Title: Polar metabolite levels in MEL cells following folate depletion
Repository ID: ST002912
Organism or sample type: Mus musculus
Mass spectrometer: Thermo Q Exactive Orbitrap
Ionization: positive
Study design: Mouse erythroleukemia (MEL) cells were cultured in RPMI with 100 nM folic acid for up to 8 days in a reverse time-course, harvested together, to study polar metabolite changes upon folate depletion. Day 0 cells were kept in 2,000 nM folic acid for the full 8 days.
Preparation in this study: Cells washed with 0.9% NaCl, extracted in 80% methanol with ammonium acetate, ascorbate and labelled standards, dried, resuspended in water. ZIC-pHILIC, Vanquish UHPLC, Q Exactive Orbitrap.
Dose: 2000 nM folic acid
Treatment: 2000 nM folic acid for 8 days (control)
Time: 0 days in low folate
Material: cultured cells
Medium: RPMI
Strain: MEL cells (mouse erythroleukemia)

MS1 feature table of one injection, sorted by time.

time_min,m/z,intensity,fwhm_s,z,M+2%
19.76,650.715,5.6e4,7,-,-
19.77,528.778,1.5e5,12,-,-
19.77,462.742,7.4e4,8,-,-
19.79,344.839,5.4e5,16,-,-
19.79,138.919,4.6e5,7,-,-
19.79,384.793,2.3e5,14,-,-
19.79,238.891,1.9e5,25,-,-
19.79,542.690,1.8e5,6,-,-
19.79,628.733,1.5e5,13,-,-
19.79,460.744,1.4e5,11,-,-
19.79,504.734,1.4e5,12,-,-
19.79,446.793,1.2e5,13,-,-
19.79,566.733,1.0e5,12,-,-
19.79,666.689,9.9e4,10,-,-
19.79,522.706,9.7e4,10,-,-
19.79,506.796,9.6e4,12,-,-
19.79,766.645,9.6e4,12,-,-
19.79,728.689,7.8e4,10,-,-
19.79,592.776,7.2e4,9,-,-
19.79,406.840,7.0e4,15,-,-
19.79,750.671,6.6e4,9,-,-
19.79,704.644,6.5e4,9,-,-
19.79,604.689,6.0e4,7,-,-
19.79,768.643,5.8e4,6,-,-
19.79,117.139,5.6e4,16,-,-
19.81,444.795,4.1e5,13,-,-
19.81,420.751,3.9e5,12,-,-
19.81,161.904,3.4e5,20,-,-
19.81,606.752,3.3e5,15,-,-
19.81,544.752,2.4e5,12,1,39
19.81,162.905,1.9e5,19,-,-
19.81,176.883,1.7e5,7,-,-
19.81,234.869,1.6e5,16,-,-
19.81,164.897,1.3e5,23,-,-
19.81,320.836,1.3e5,22,-,-
19.81,608.751,1.2e5,13,-,-
19.81,784.617,8.1e4,16,-,-
19.81,584.706,6.4e4,13,-,-
19.84,482.752,2.6e5,13,-,-
19.84,340.803,2.4e5,15,-,-
19.84,422.814,2.0e5,17,-,-
19.84,644.708,1.9e5,16,-,-
19.84,160.895,1.7e5,17,-,-
19.84,520.708,1.7e5,13,-,-
19.84,422.749,1.4e5,15,-,-
19.84,646.706,1.1e5,13,-,-
19.84,782.619,9.9e4,19,-,-
19.84,176.864,9.3e4,23,-,-
19.84,220.864,8.7e4,22,-,-
19.84,524.768,8.0e4,17,-,-
19.84,684.661,6.9e4,13,-,-
19.84,638.635,6.4e4,15,-,-
19.84,691.647,5.7e4,6,-,-
19.84,176.861,5.6e4,17,-,-
19.84,302.809,1.4e5,19,-,-
19.86,622.725,4.7e5,17,-,-
19.86,322.857,4.1e5,19,1,25
19.86,560.726,3.9e5,17,-,-
19.86,356.777,3.5e5,19,-,-
19.86,176.867,3.1e5,9,-,-
19.86,362.811,3.1e5,17,-,-
19.86,462.767,2.5e5,16,1,13
19.86,178.879,2.2e5,22,-,-
19.86,438.723,1.8e5,15,-,-
19.86,624.724,1.8e5,20,-,-
19.86,744.663,1.6e5,13,1,39
19.86,682.663,1.3e5,10,-,-
19.86,476.718,1.2e5,13,-,-
19.86,429.239,9.5e4,23,1,-
19.86,232.040,9.1e4,44,-,-
19.86,620.663,8.5e4,13,-,-
19.86,700.636,8.4e4,17,-,-
19.86,560.661,7.2e4,13,-,-
19.86,178.865,6.5e4,16,-,-
19.86,836.547,5.5e4,15,-,-
19.87,460.769,5.9e5,18,-,-
19.87,484.749,7.8e4,13,-,-
19.87,478.716,6.2e4,12,-,-
19.89,250.051,6.4e5,48,-,-
19.89,498.725,3.3e5,19,1,40
19.89,176.867,2.9e5,9,-,-
19.89,660.682,2.8e5,22,-,-
19.89,662.680,1.8e5,20,1,-
19.89,536.682,1.8e5,17,1,53
19.89,160.896,1.7e5,9,-,-
19.89,598.681,1.6e5,19,1,55
19.89,562.724,1.6e5,17,-,-
19.89,582.707,1.6e5,15,-,-
19.89,558.663,1.3e5,16,-,-
19.89,236.838,1.2e5,19,-,-
19.89,798.593,1.1e5,19,-,-
19.89,540.742,1.1e5,17,-,-
19.89,176.938,7.2e4,10,-,-
19.89,180.877,7.0e4,20,-,-
19.89,494.689,6.0e4,16,-,-
19.89,882.573,5.7e4,9,-,-
19.89,277.834,6.3e4,22,-,-
19.89,424.812,5.8e4,17,-,-
19.91,762.636,9.5e4,17,-,-
19.91,178.867,6.2e4,16,-,-
19.93,414.743,7.4e5,18,-,-
19.93,180.871,6.4e5,22,-,-
19.93,194.877,3.3e5,31,-,-
19.93,340.829,2.9e5,20,-,-
19.93,676.655,2.4e5,19,-,-
19.93,522.770,2.2e5,18,1,-
19.93,514.700,1.9e5,19,1,68
19.93,578.698,1.7e5,17,-,-
19.93,318.783,1.7e5,17,-,-
19.93,440.785,1.6e5,19,-,-
19.93,614.654,1.4e5,16,-,-
19.93,238.875,1.4e5,22,-,-
19.93,698.637,1.1e5,19,-,-
19.93,636.637,8.4e4,17,-,-
19.93,454.697,7.3e4,18,-,-
19.93,576.635,7.1e4,16,-,-
19.93,661.681,6.9e4,6,-,-
19.93,256.863,6.8e4,25,-,-
19.93,898.548,6.5e4,12,-,-
19.94,378.785,6.1e5,18,-,-
19.94,418.740,5.8e4,16,-,-
19.96,476.743,6.8e5,17,1,41
19.96,370.753,5.9e5,18,1,43
19.96,638.699,4.4e5,17,1,54
19.96,436.725,3.1e5,19,-,-
19.96,576.700,3.0e5,17,-,-
19.96,538.744,2.0e5,18,1,-
19.96,452.699,1.7e5,16,-,-
19.96,678.653,1.6e5,17,-,-
19.96,760.637,1.4e5,20,-,-
19.96,574.636,1.1e5,20,-,-
19.96,776.610,1.0e5,17,-,-
19.96,552.656,9.0e4,17,-,-
19.96,800.591,8.5e4,17,-,-
19.96,380.783,7.9e4,17,-,-
19.96,738.655,7.7e4,15,-,-
19.96,778.610,7.6e4,19,-,-
19.96,280.827,7.4e4,23,-,-
19.96,642.696,7.3e4,10,-,-
19.96,616.653,6.9e4,13,-,-
19.96,736.593,6.9e4,12,-,-
19.96,98.926,6.2e4,22,-,-
19.96,652.610,5.8e4,9,-,-
19.96,580.699,5.7e4,15,-,-
19.96,680.654,5.7e4,12,-,-
19.96,814.566,5.6e4,17,-,-
19.96,438.787,4.4e5,18,-,-
19.96,336.810,1.6e5,23,-,-
19.96,492.691,8.7e4,19,-,-
19.98,278.829,7.9e5,20,-,-
19.98,416.741,2.8e5,18,-,-
19.98,254.865,2.7e5,26,-,-
19.98,198.898,2.6e5,31,-,-
19.98,250.843,2.1e5,25,-,-
19.98,332.788,1.2e5,25,-,-
19.98,332.162,8.9e4,38,-,-
19.98,252.841,7.0e4,3,-,-
19.98,714.610,6.3e4,15,-,-
20.01,280.844,7.5e4,22,-,-
20.03,140.917,1.3e5,23,-,-
20.03,156.042,8.0e4,53,-,-
20.03,176.939,6.9e4,15,-,-
20.03,377.791,6.2e4,19,-,-
20.03,590.610,5.8e4,9,-,-
20.05,172.919,3.0e5,32,-,-
20.05,418.756,8.4e4,23,-,-
20.05,277.094,6.7e4,38,-,-
20.10,252.048,5.8e4,18,-,-
20.13,176.884,1.5e5,13,-,-
20.13,198.923,7.3e4,45,-,-
20.13,112.931,6.0e4,41,-,-
20.18,176.869,1.1e5,6,-,-
20.55,266.865,1.7e5,23,-,-
20.60,306.858,6.2e4,21,-,-
20.70,250.891,1.1e5,32,-,-
